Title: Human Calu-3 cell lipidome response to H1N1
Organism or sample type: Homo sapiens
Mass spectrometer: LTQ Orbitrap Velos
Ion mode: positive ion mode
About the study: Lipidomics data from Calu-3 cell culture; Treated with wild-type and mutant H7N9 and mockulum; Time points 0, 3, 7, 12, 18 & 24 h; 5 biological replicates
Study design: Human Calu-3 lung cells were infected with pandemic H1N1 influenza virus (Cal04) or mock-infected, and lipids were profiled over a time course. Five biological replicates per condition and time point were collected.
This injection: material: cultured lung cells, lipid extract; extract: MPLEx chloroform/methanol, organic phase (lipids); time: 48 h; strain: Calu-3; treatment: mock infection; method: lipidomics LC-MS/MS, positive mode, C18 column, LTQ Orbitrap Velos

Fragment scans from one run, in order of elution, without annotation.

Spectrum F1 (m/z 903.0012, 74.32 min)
| m/z | Relative intensity |
| ----- | ----- |
| 524.3813 | 163 |
| 548.4263 | 149 |
| 603.5954 | 999 |
| 650.1890 | 157 |
| 820.3795 | 200 |
| 842.4155 | 178 |
| 843.5748 | 178 |
| 857.6997 | 334 |
| 863.6389 | 196 |
| 865.8831 | 186 |
| 868.9761 | 235 |
| 884.9989 | 258 |
| 886.1005 | 404 |
| 888.5597 | 284 |

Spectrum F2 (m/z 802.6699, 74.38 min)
| m/z | Relative intensity |
| ----- | ----- |
| 184.0643 | 999 |
| 573.5148 | 44 |
| 642.3596 | 56 |
| 648.4543 | 55 |
| 690.8168 | 33 |
| 742.5151 | 58 |
| 759.7411 | 63 |
| 766.4988 | 97 |
| 771.0734 | 46 |
| 776.9758 | 63 |
| 779.1010 | 55 |
| 784.5985 | 184 |
| 787.0840 | 53 |
| 796.3007 | 38 |

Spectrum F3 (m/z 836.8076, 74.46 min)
| m/z | Relative intensity |
| ----- | ----- |
| 563.6089 | 185 |
| 577.8005 | 196 |
| 588.9302 | 229 |
| 653.7202 | 226 |
| 666.7825 | 133 |
| 716.5847 | 129 |
| 766.9667 | 134 |
| 777.6654 | 448 |
| 798.8618 | 174 |
| 800.7291 | 129 |
| 802.9056 | 175 |
| 804.2230 | 200 |
| 818.8859 | 999 |
| 828.2352 | 207 |

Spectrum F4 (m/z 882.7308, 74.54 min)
| m/z | Relative intensity |
| ----- | ----- |
| 183.9950 | 999 |
| 594.7365 | 35 |
| 599.6406 | 88 |
| 600.6328 | 101 |
| 614.5162 | 27 |
| 620.4500 | 20 |
| 625.7033 | 32 |
| 626.6382 | 66 |
| 754.7100 | 22 |
| 786.0140 | 22 |
| 823.5767 | 87 |
| 864.0657 | 59 |
| 864.8180 | 152 |
| 865.8064 | 24 |

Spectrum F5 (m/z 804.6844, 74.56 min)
| m/z | Relative intensity |
| ----- | ----- |
| 183.9776 | 999 |
| 185.0224 | 49 |
| 186.0313 | 25 |
| 591.5031 | 52 |
| 663.4800 | 34 |
| 786.4316 | 29 |
| 787.4788 | 56 |

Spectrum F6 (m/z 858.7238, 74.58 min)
| m/z | Relative intensity |
| ----- | ----- |
| 183.9836 | 999 |
| 184.9807 | 295 |
| 186.0616 | 66 |
| 587.6570 | 24 |
| 593.5898 | 24 |
| 594.5740 | 30 |
| 799.9619 | 27 |
| 812.9486 | 24 |
| 819.7561 | 35 |
| 822.9641 | 25 |
| 831.1311 | 29 |
| 840.1339 | 54 |
| 840.9724 | 176 |
| 841.7528 | 77 |

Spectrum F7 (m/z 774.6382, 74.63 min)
| m/z | Relative intensity |
| ----- | ----- |
| 184.0057 | 999 |
| 574.6322 | 22 |
| 704.7297 | 25 |
| 731.7035 | 29 |
| 738.7701 | 29 |
| 739.7516 | 44 |
| 746.9968 | 31 |
| 750.8002 | 32 |
| 756.6121 | 80 |
| 757.5718 | 28 |

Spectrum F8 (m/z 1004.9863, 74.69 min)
| m/z | Relative intensity |
| ----- | ----- |
| 591.7225 | 81 |
| 592.7311 | 76 |
| 621.6683 | 65 |
| 648.7189 | 71 |
| 649.7616 | 100 |
| 677.7743 | 66 |
| 703.9021 | 88 |
| 704.7980 | 83 |
| 705.7178 | 146 |
| 730.8832 | 208 |
| 731.8088 | 255 |
| 970.1823 | 69 |
| 987.1509 | 193 |
| 988.0864 | 999 |

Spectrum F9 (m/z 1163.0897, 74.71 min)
| m/z | Relative intensity |
| ----- | ----- |
| 715.9004 | 189 |
| 783.8402 | 154 |
| 861.9733 | 229 |
| 890.0593 | 255 |
| 1100.3185 | 394 |
| 1102.7705 | 199 |
| 1107.6041 | 233 |
| 1120.3253 | 220 |
| 1133.3566 | 478 |
| 1134.8719 | 173 |
| 1144.5612 | 999 |
| 1145.4540 | 952 |
| 1146.5680 | 143 |
| 1156.6621 | 216 |

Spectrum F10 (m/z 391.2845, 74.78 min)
| m/z | Relative intensity |
| ----- | ----- |
| 71.1055 | 65 |
| 113.0974 | 258 |
| 148.9727 | 854 |
| 166.9934 | 172 |
| 261.0554 | 242 |
| 279.1072 | 999 |
| 373.3786 | 37 |

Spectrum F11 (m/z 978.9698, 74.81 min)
| m/z | Relative intensity |
| ----- | ----- |
| 564.6364 | 163 |
| 574.5353 | 474 |
| 575.5667 | 181 |
| 579.4961 | 117 |
| 677.7594 | 323 |
| 678.7571 | 145 |
| 679.9260 | 183 |
| 704.6136 | 360 |
| 705.8431 | 604 |
| 918.7866 | 133 |
| 919.6930 | 205 |
| 960.4324 | 190 |
| 961.2502 | 355 |
| 962.1648 | 999 |

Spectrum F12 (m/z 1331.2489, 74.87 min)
| m/z | Relative intensity |
| ----- | ----- |
| 313.3304 | 76 |
| 444.3737 | 76 |
| 463.4626 | 92 |
| 620.5703 | 67 |
| 818.7174 | 75 |
| 969.1666 | 77 |
| 1022.8761 | 104 |
| 1090.7098 | 122 |
| 1145.1620 | 79 |
| 1191.4277 | 73 |
| 1240.0728 | 80 |
| 1271.7919 | 83 |
| 1314.3871 | 65 |
| 1315.3702 | 999 |
